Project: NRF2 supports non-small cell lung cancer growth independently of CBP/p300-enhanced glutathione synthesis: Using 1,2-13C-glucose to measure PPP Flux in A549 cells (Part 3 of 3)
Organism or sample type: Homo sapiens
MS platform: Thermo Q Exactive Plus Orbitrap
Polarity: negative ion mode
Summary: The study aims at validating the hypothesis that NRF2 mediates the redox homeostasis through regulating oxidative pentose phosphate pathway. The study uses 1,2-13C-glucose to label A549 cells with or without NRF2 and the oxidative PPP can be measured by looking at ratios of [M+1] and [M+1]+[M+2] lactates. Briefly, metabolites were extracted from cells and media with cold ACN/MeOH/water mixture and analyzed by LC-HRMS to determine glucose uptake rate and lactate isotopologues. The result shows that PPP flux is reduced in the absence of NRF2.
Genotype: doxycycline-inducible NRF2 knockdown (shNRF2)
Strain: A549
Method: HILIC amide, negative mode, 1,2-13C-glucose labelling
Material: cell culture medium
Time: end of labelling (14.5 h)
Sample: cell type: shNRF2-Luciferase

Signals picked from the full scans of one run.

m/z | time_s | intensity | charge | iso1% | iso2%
211.058 | 70 | 1.3e5 | - | - | -
151.042 | 70 | 2.4e5 | 1 | 17 | -
214.033 | 70 | 1.3e5 | - | - | -
393.250 | 71 | 4.3e5 | 1 | 20 | -
62.003 | 71 | 1.6e5 | - | - | -
268.094 | 71 | 7.7e4 | - | - | -
237.950 | 71 | 7.3e4 | - | - | -
82.040 | 71 | 1.2e5 | - | - | -
60.014 | 71 | 9.9e4 | - | - | -
119.975 | 71 | 1.8e5 | - | - | -
60.031 | 71 | 1.4e5 | - | - | -
248.948 | 71 | 9.3e4 | - | - | -
148.906 | 71 | 7.7e4 | - | - | -
285.207 | 71 | 7.3e4 | - | - | -
106.040 | 72 | 1.2e6 | 1 | 8 | -
187.047 | 72 | 1.2e5 | - | - | -
95.980 | 72 | 1.0e5 | - | - | -
248.998 | 72 | 8.7e4 | - | - | -
314.930 | 72 | 7.1e4 | - | - | -
164.034 | 72 | 7.4e4 | - | - | -
379.234 | 72 | 5.4e5 | 1 | 24 | -
133.991 | 72 | 5.3e5 | - | - | -
236.953 | 72 | 2.7e5 | - | - | -
127.947 | 72 | 1.0e5 | - | - | -
90.018 | 72 | 8.9e4 | - | - | -
185.118 | 73 | 3.2e5 | - | - | -
248.994 | 73 | 1.6e5 | - | - | -
256.961 | 73 | 7.7e4 | - | - | -
195.905 | 73 | 2.2e5 | 1 | 15 | -
199.133 | 73 | 2.0e5 | - | - | -
112.954 | 73 | 1.9e5 | - | - | -
201.113 | 73 | 1.2e5 | - | - | -
116.971 | 73 | 8.7e4 | - | - | -
166.061 | 73 | 8.0e4 | - | - | -
164.985 | 73 | 7.3e4 | - | - | -
136.025 | 73 | 7.3e4 | - | - | -
95.951 | 73 | 2.6e5 | - | - | -
313.931 | 73 | 2.2e5 | - | - | -
121.943 | 73 | 1.1e5 | - | - | -
149.023 | 73 | 1.0e5 | - | - | -
124.050 | 73 | 7.9e4 | - | - | -
230.053 | 73 | 7.5e4 | - | - | -
312.172 | 73 | 7.4e4 | - | - | -
83.024 | 73 | 7.1e5 | - | - | -
115.003 | 73 | 7.0e5 | 1 | 7 | -
118.932 | 73 | 8.5e4 | - | - | -
365.218 | 74 | 2.9e5 | - | - | -
119.946 | 74 | 2.4e5 | - | - | -
94.994 | 74 | 1.6e5 | - | - | -
251.059 | 74 | 1.2e5 | - | - | -
287.984 | 74 | 7.1e4 | - | - | -
265.075 | 74 | 8.1e5 | - | - | -
270.208 | 74 | 2.4e5 | 1 | 24 | -
305.082 | 74 | 1.7e5 | - | - | -
215.165 | 74 | 1.0e5 | - | - | -
94.029 | 74 | 9.7e4 | - | - | -
125.899 | 74 | 9.1e4 | - | - | -
267.091 | 74 | 7.5e5 | - | - | -
154.993 | 74 | 2.5e5 | - | - | -
354.086 | 74 | 1.6e5 | - | - | -
61.019 | 74 | 1.4e5 | - | - | -
358.151 | 74 | 1.4e5 | - | - | -
138.019 | 74 | 1.0e5 | - | - | -
314.995 | 74 | 8.5e4 | - | - | -
227.128 | 74 | 8.3e4 | - | - | -
351.203 | 74 | 1.0e5 | - | - | -
575.222 | 75 | 1.1e6 | 1 | 29 | 26
548.203 | 75 | 7.0e5 | 1 | 35 | 27
136.990 | 75 | 5.9e5 | - | - | -
396.087 | 75 | 5.5e5 | 1 | 20 | -
512.226 | 75 | 3.7e5 | 1 | 28 | 25
295.155 | 75 | 2.7e5 | - | - | -
433.017 | 75 | 2.4e5 | - | - | -
255.121 | 75 | 1.9e5 | - | - | -
443.958 | 75 | 1.9e5 | 1 | 38 | -
168.102 | 75 | 1.3e5 | - | - | -
429.079 | 75 | 1.2e5 | - | - | -
507.057 | 75 | 1.2e5 | - | - | -
152.985 | 75 | 1.0e5 | - | - | -
183.102 | 75 | 9.6e4 | - | - | -
120.019 | 75 | 9.3e4 | - | - | -
471.126 | 75 | 9.1e4 | - | - | -
498.290 | 75 | 7.8e4 | - | - | -
167.107 | 75 | 7.4e4 | - | - | -
113.023 | 75 | 7.1e4 | - | - | -
329.234 | 75 | 1.2e6 | 1 | 20 | -
231.135 | 75 | 9.9e5 | 1 | 18 | -
289.102 | 75 | 9.8e5 | 1 | 16 | -
217.119 | 75 | 3.6e5 | - | - | -
171.113 | 75 | 3.3e5 | - | - | -
211.097 | 75 | 3.2e5 | - | - | -
305.096 | 75 | 2.7e5 | - | - | -
101.034 | 75 | 2.0e5 | - | - | -
392.229 | 75 | 1.8e5 | - | - | -
148.032 | 75 | 1.6e5 | - | - | -
208.054 | 75 | 1.5e5 | - | - | -
223.097 | 75 | 1.4e5 | - | - | -
273.065 | 75 | 1.3e5 | - | - | -
187.133 | 75 | 1.1e5 | - | - | -
197.118 | 75 | 1.1e5 | - | - | -
